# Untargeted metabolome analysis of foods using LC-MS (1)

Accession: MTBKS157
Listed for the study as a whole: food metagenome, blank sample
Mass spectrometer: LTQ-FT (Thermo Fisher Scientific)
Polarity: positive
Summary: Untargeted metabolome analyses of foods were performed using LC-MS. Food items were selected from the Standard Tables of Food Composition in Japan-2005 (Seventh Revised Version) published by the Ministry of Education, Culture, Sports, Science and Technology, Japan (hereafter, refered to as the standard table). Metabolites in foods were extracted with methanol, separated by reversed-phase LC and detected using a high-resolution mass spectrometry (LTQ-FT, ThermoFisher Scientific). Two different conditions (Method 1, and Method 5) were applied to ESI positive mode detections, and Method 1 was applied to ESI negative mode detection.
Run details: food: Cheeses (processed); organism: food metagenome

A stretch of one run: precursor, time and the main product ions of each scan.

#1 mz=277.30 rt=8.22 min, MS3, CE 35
<peaks>
130.829 0.01
173.997 0.04
234.696 0.11
242.973 0.01
251.366 0.21
260.485 0.04
266.093 0.09
270.447 1.00
271.118 0.21
272.186 0.02
</peaks>

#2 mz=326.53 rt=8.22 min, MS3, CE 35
<peaks>
157.091 0.01
210.982 0.03
229.725 1.00
230.442 0.02
231.185 0.24
232.216 0.04
233.046 0.02
237.306 0.07
242.318 0.02
246.452 0.05
251.220 0.17
253.985 0.07
255.244 0.06
260.314 0.08
271.295 0.15
294.859 0.03
298.437 0.57
299.426 0.03
311.909 0.03
320.886 0.01
</peaks>

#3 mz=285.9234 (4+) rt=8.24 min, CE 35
<peaks>
147.017 0.09
229.723 0.07
234.712 0.23
244.056 0.05
244.985 0.07
248.071 0.06
251.300 0.42
254.015 0.49
260.189 0.07
270.450 0.27
274.925 0.07
277.429 1.00
290.907 0.09
298.508 0.05
307.428 0.06
311.722 0.37
312.476 0.18
326.461 0.63
332.435 0.22
338.263 0.31
365.372 0.05
375.728 0.04
380.305 0.14
380.946 0.05
382.333 0.18
412.322 0.06
458.432 0.07
519.489 0.04
</peaks>

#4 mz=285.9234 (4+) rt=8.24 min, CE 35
<peaks>
146.912 0.07
229.713 0.06
231.215 0.08
234.624 0.20
248.031 0.06
249.361 0.05
251.342 0.44
254.017 0.39
260.300 0.18
270.237 0.10
271.182 0.05
274.853 0.11
277.379 1.00
291.017 0.06
298.297 0.05
303.089 0.05
311.949 0.48
326.439 0.36
332.226 0.10
332.829 0.13
338.477 0.41
369.503 0.05
375.355 0.05
380.503 0.19
382.355 0.13
412.393 0.05
429.589 0.05
458.461 0.06
</peaks>

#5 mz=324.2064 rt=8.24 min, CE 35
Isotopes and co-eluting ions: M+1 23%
<peaks>
212.187 0.02
268.165 1.00
</peaks>

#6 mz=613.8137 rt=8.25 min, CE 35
<peaks>
283.003 0.28
356.080 0.14
468.481 0.30
473.276 0.14
508.487 0.15
512.291 1.00
531.501 0.75
541.664 0.17
550.092 0.32
569.581 0.90
572.714 0.59
590.188 0.37
595.484 0.82
596.312 0.57
597.702 0.58
604.370 0.41
</peaks>

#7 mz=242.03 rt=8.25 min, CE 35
<peaks>
78.882 0.01
116.013 0.01
122.848 0.07
168.141 0.02
173.048 0.03
185.097 0.02
196.102 0.03
197.201 0.02
200.764 1.00
206.140 0.01
210.084 0.02
211.857 0.16
214.018 0.07
219.108 0.02
223.145 0.04
224.155 0.02
226.918 0.02
236.209 0.05
</peaks>

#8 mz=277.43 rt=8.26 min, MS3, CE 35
<peaks>
109.823 0.01
234.643 0.06
248.421 0.01
251.163 0.13
251.865 0.02
253.983 0.01
260.374 0.05
266.274 0.07
270.282 1.00
270.980 0.03
</peaks>

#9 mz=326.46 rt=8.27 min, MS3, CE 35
<peaks>
192.655 0.02
227.779 0.04
229.633 1.00
231.207 0.14
247.864 0.04
251.339 0.54
252.223 0.04
253.178 0.02
254.108 0.04
260.857 0.02
271.389 0.02
298.336 0.71
299.284 0.03
</peaks>

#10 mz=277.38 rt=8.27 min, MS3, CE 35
<peaks>
216.087 0.02
231.170 0.01
234.704 0.04
251.266 0.25
254.137 0.02
260.190 0.01
266.853 0.01
270.394 1.00
</peaks>

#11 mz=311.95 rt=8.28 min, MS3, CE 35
<peaks>
129.900 0.11
131.326 0.11
147.029 0.33
183.230 0.14
210.948 0.37
248.231 0.08
248.966 0.02
263.305 0.13
266.347 0.03
269.925 0.04
280.358 0.16
284.082 0.33
285.365 0.08
289.049 0.19
294.236 0.35
303.165 1.00
303.825 0.32
</peaks>

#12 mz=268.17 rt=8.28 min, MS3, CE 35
<peaks>
184.088 0.01
212.064 1.00
252.154 0.08
</peaks>

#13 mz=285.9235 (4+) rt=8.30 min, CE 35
<peaks>
129.974 0.05
147.036 0.08
229.729 0.06
231.185 0.08
234.735 0.29
247.906 0.06
251.382 0.50
254.011 0.54
260.296 0.10
270.368 0.20
274.796 0.15
277.319 1.00
291.065 0.04
294.333 0.08
296.552 0.05
298.468 0.05
303.114 0.07
311.892 0.51
326.415 0.62
332.420 0.26
338.420 0.56
371.569 0.05
380.435 0.22
382.430 0.16
412.230 0.06
429.493 0.10
458.255 0.06
519.428 0.05
</peaks>

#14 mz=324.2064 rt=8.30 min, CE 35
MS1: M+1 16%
<peaks>
212.109 0.03
268.164 1.00
</peaks>

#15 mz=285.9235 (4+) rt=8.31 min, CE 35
<peaks>
130.018 0.05
147.080 0.09
229.831 0.08
231.141 0.06
234.709 0.22
244.062 0.05
248.045 0.07
251.352 0.53
254.015 0.44
260.146 0.11
270.403 0.15
274.841 0.20
277.354 1.00
291.150 0.05
296.695 0.05
298.466 0.05
303.218 0.05
311.860 0.66
326.406 0.54
332.367 0.22
338.489 0.59
375.502 0.05
380.373 0.17
382.416 0.14
412.261 0.05
429.541 0.08
458.387 0.07
519.482 0.05
</peaks>

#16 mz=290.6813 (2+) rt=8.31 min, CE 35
<peaks>
129.078 0.01
246.183 0.02
255.259 0.01
266.283 0.01
281.796 1.00
416.364 0.02
434.386 0.01
452.336 0.02
</peaks>

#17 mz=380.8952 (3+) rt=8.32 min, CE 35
<peaks>
147.009 0.13
231.223 0.05
249.062 0.06
251.249 0.23
254.353 0.06
260.294 0.05
284.266 0.05
303.135 0.07
311.844 1.00
326.329 0.07
362.998 0.07
364.309 0.09
365.315 0.11
369.432 0.34
371.735 0.16
412.355 0.08
429.556 0.26
489.083 0.91
494.525 0.05
498.069 0.30
501.506 0.10
507.088 0.21
519.406 0.57
520.454 0.12
541.630 0.12
622.465 0.16
623.454 0.06
729.425 0.06
</peaks>

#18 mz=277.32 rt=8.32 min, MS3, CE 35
<peaks>
231.239 0.03
251.418 0.21
260.182 0.13
266.314 0.03
270.418 1.00
</peaks>

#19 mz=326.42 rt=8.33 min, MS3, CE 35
<peaks>
109.899 0.03
156.917 0.02
166.915 0.04
210.688 0.03
229.768 1.00
230.966 0.53
232.177 0.06
238.027 0.08
251.216 0.78
254.313 0.20
260.360 0.41
266.427 0.02
271.264 0.11
289.629 0.09
298.298 0.49
299.242 0.03
308.939 0.11
320.465 0.09
</peaks>

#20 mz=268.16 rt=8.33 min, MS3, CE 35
<peaks>
166.113 0.01
212.039 1.00
252.253 0.05
</peaks>

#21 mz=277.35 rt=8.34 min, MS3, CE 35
<peaks>
110.071 0.06
178.676 0.01
183.178 0.01
210.796 0.03
230.841 0.02
238.366 0.04
249.416 0.02
251.256 0.24
252.841 0.02
254.407 0.01
260.328 0.04
265.980 0.16
266.582 0.04
270.319 1.00
271.583 0.07
</peaks>

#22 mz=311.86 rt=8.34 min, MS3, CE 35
<peaks>
129.970 0.26
131.057 0.03
146.910 0.47
183.074 0.15
211.049 0.17
220.791 0.06
247.982 0.44
248.842 0.04
266.214 0.04
280.358 0.33
281.894 0.08
284.266 0.66
285.244 0.44
293.928 1.00
294.798 0.08
303.068 0.76
303.771 0.06
</peaks>

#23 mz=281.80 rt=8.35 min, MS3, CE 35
<peaks>
83.999 0.02
129.060 0.16
140.981 0.04
168.950 0.08
189.110 0.02
197.648 0.05
226.020 0.01
231.164 0.07
246.280 1.00
247.399 0.01
248.107 0.02
261.888 0.01
264.306 0.02
266.256 0.11
272.695 0.07
273.301 0.03
</peaks>

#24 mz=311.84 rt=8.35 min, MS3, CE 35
<peaks>
100.820 0.08
129.079 0.14
130.104 0.54
146.897 0.18
183.095 0.35
211.048 0.22
231.381 0.27
232.103 0.06
247.341 0.17
248.385 0.03
249.113 0.14
260.950 0.02
266.288 0.17
284.090 0.31
294.324 1.00
294.994 0.09
303.167 0.91
303.914 0.29
</peaks>

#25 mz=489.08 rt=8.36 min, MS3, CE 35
<peaks>
231.154 1.00
232.185 0.06
339.350 0.04
356.339 0.04
382.894 0.03
458.145 0.02
459.320 0.07
460.015 0.06
480.315 0.82
481.527 0.05
</peaks>

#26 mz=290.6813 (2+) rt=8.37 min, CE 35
<peaks>
246.264 0.02
255.242 0.02
281.744 1.00
416.248 0.02
434.290 0.01
452.349 0.02
</peaks>

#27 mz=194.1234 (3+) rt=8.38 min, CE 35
<peaks>
129.011 0.02
130.075 0.02
142.612 0.01
147.116 0.05
173.195 0.02
188.430 0.11
203.813 0.03
206.630 0.02
208.680 0.04
217.753 0.09
226.502 0.09
227.232 0.01
246.317 0.59
247.385 0.01
255.293 1.00
284.250 0.01
345.306 0.04
363.303 0.02
</peaks>

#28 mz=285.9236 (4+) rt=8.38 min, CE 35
<peaks>
130.014 0.05
147.059 0.09
229.680 0.07
231.219 0.07
234.638 0.31
247.832 0.05
251.315 0.46
253.990 0.49
260.230 0.06
270.356 0.17
274.887 0.24
277.342 1.00
290.962 0.05
294.349 0.07
298.483 0.06
303.178 0.06
311.838 0.51
326.432 0.56
332.440 0.18
338.439 0.64
360.074 0.05
369.476 0.06
375.527 0.06
380.485 0.14
382.275 0.14
412.353 0.07
429.489 0.11
458.468 0.06
</peaks>

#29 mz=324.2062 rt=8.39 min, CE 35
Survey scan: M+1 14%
<peaks>
212.093 0.03
268.172 1.00
</peaks>

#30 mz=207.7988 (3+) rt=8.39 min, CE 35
<peaks>
88.735 0.09
100.943 0.05
109.062 0.07
115.550 0.04
123.004 0.04
129.121 0.04
133.066 0.44
133.864 0.03
136.139 0.06
144.886 0.34
146.960 0.08
149.065 0.03
149.719 0.03
150.999 1.00
151.998 0.09
162.120 0.07
165.827 0.06
166.925 0.57
184.973 0.11
189.016 0.26
189.851 0.16
191.099 0.06
198.018 0.05
198.759 0.14
201.514 0.04
202.537 0.05
249.077 0.03
374.271 0.04
</peaks>

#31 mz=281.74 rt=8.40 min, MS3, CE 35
<peaks>
84.028 0.02
129.079 0.17
140.975 0.03
169.120 0.07
189.134 0.04
197.695 0.07
231.172 0.07
246.252 1.00
249.135 0.01
264.450 0.01
266.223 0.09
272.848 0.08
</peaks>

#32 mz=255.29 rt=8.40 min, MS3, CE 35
<peaks>
128.998 0.02
147.118 0.01
226.184 0.03
246.265 1.00
</peaks>

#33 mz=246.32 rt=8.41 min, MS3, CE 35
<peaks>
69.972 0.02
84.925 0.03
115.064 0.02
129.046 1.00
156.262 0.01
176.336 0.04
181.177 0.09
182.547 0.02
190.270 0.02
197.648 0.06
208.340 0.03
209.130 0.02
212.358 0.03
219.285 0.03
221.292 0.02
226.217 0.68
227.287 0.06
228.826 0.19
231.124 0.50
232.250 0.05
234.345 0.02
235.016 0.03
237.673 0.29
</peaks>

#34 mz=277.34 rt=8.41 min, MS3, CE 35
<peaks>
174.024 0.03
231.025 0.01
234.746 0.02
246.767 0.02
251.147 0.07
251.763 0.03
254.324 0.01
256.838 0.02
260.162 0.05
266.199 0.01
270.344 1.00
271.115 0.02
</peaks>

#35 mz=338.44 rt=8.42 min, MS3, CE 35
<peaks>
109.929 0.10
128.887 0.03
156.266 0.23
210.891 0.03
231.201 0.06
232.458 0.02
247.685 1.00
248.292 0.39
251.294 0.56
253.959 0.31
271.400 0.09
300.208 0.11
313.732 0.07
316.537 0.53
326.214 0.20
327.146 0.03
332.723 0.12
</peaks>

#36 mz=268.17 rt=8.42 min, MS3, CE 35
<peaks>
183.696 0.01
212.048 1.00
252.182 0.05
</peaks>

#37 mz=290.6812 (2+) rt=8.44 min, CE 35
<peaks>
246.349 0.02
266.275 0.01
281.784 1.00
416.299 0.02
434.354 0.01
452.349 0.02
</peaks>

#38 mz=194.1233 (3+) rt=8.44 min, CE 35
<peaks>
83.942 0.01
128.975 0.02
130.071 0.02
142.780 0.02
147.006 0.05
170.435 0.01
172.958 0.02
179.231 0.01
188.378 0.10
203.607 0.02
204.224 0.01
206.689 0.02
208.759 0.04
217.683 0.08
226.467 0.08
246.336 0.69
247.333 0.02
255.317 1.00
282.211 0.01
297.186 0.01
345.251 0.04
363.395 0.03
381.359 0.01
</peaks>

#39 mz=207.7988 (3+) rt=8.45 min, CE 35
<peaks>
89.004 0.09
94.805 0.05
105.085 0.04
112.958 0.01
123.058 0.13
130.369 0.03
132.836 0.69
133.710 0.06
134.322 0.14
135.873 0.02
144.744 0.47
147.261 0.02
149.114 0.14
151.053 1.00
151.811 0.02
166.965 0.64
178.977 0.06
189.183 0.05
190.157 0.19
191.150 0.04
198.272 0.50
199.084 0.06
202.526 0.07
264.951 0.24
267.329 0.07
281.641 0.03
506.660 0.03
</peaks>

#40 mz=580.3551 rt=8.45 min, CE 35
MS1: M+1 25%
<peaks>
231.196 0.10
247.181 0.01
248.123 0.06
266.164 0.42
284.230 0.24
297.155 0.09
394.315 0.11
398.451 0.02
412.340 0.21
416.231 0.21
434.465 0.04
452.386 0.10
509.735 0.02
544.416 0.04
545.443 0.02
550.467 0.02
560.979 0.01
562.429 1.00
563.318 0.02
571.178 0.03
</peaks>

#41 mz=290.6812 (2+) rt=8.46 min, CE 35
<peaks>
246.157 0.01
281.857 1.00
282.857 0.02
416.298 0.02
452.367 0.02
</peaks>

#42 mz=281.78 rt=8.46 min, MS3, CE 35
<peaks>
129.109 0.19
141.027 0.05
169.064 0.08
189.152 0.10
197.730 0.05
226.255 0.03
231.159 0.09
232.017 0.01
237.252 0.04
246.245 1.00
247.997 0.02
264.219 0.05
266.211 0.19
267.327 0.02
272.879 0.10
</peaks>

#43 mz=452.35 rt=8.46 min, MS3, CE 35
<peaks>
155.971 0.49
266.118 0.48
284.567 0.06
297.203 1.00
381.349 0.42
389.326 0.09
416.574 0.09
434.440 0.48
</peaks>

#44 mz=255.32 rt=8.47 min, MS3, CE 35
<peaks>
128.938 0.03
226.115 0.04
231.060 0.01
246.268 1.00
247.248 0.01
</peaks>

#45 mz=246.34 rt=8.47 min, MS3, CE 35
<peaks>
81.971 0.01
83.950 0.12
109.659 0.01
129.010 1.00
129.988 0.08
138.242 0.01
168.054 0.03
180.933 0.02
190.703 0.10
202.750 0.05
219.057 0.10
221.355 0.02
226.167 0.58
227.248 0.08
228.836 0.03
231.074 0.44
231.934 0.02
237.673 0.75
</peaks>

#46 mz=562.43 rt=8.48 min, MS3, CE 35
<peaks>
231.140 0.25
248.373 0.05
249.155 0.02
266.262 1.00
279.316 0.04
284.258 0.22
296.882 0.02
394.375 0.43
398.289 0.14
416.360 0.55
434.415 0.10
526.461 0.04
544.558 0.11
</peaks>

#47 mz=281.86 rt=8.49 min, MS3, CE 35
<peaks>
83.858 0.02
129.041 0.16
141.099 0.03
168.894 0.06
189.090 0.04
197.711 0.06
231.159 0.07
238.056 0.03
246.338 1.00
248.133 0.01
251.336 0.01
259.326 0.01
264.155 0.03
266.251 0.13
267.167 0.02
272.836 0.07
</peaks>

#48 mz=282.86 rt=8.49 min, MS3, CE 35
<peaks>
83.932 0.03
85.152 0.03
110.337 0.03
129.071 0.19
140.975 0.04
168.824 0.03
189.779 0.04
197.689 0.04
198.303 0.08
232.239 0.03
237.365 0.02
246.564 1.00
247.239 0.12
264.906 0.01
265.912 0.06
267.131 0.02
273.235 0.17
</peaks>

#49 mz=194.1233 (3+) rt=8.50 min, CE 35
<peaks>
128.988 0.01
129.994 0.01
146.940 0.06
173.086 0.02
182.333 0.02
188.374 0.10
203.673 0.02
206.737 0.02
208.771 0.03
217.735 0.09
226.517 0.05
227.267 0.01
237.465 0.01
246.343 0.59
255.275 1.00
266.267 0.01
345.358 0.03
363.261 0.02
</peaks>

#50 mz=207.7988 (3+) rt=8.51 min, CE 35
<peaks>
88.974 0.17
133.023 0.24
134.956 0.08
140.001 0.05
145.081 0.30
147.354 0.05
148.010 0.11
151.059 1.00
152.175 0.08
161.329 0.07
162.023 0.07
162.944 0.16
164.930 0.09
165.944 0.07
166.939 0.92
172.165 0.12
173.035 0.07
179.867 0.14
184.884 0.10
189.376 0.37
190.411 0.20
191.272 0.06
198.728 0.06
202.491 0.32
223.812 0.14
231.061 0.03
267.055 0.06
305.981 0.04
</peaks>

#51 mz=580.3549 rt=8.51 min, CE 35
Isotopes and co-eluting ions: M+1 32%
<peaks>
231.031 0.12
248.130 0.10
266.095 0.32
284.194 0.19
297.290 0.04
394.413 0.12
412.479 0.24
416.266 0.32
434.274 0.08
452.420 0.07
493.353 0.01
521.071 0.01
543.126 0.01
544.530 0.05
562.401 1.00
563.027 0.01
</peaks>
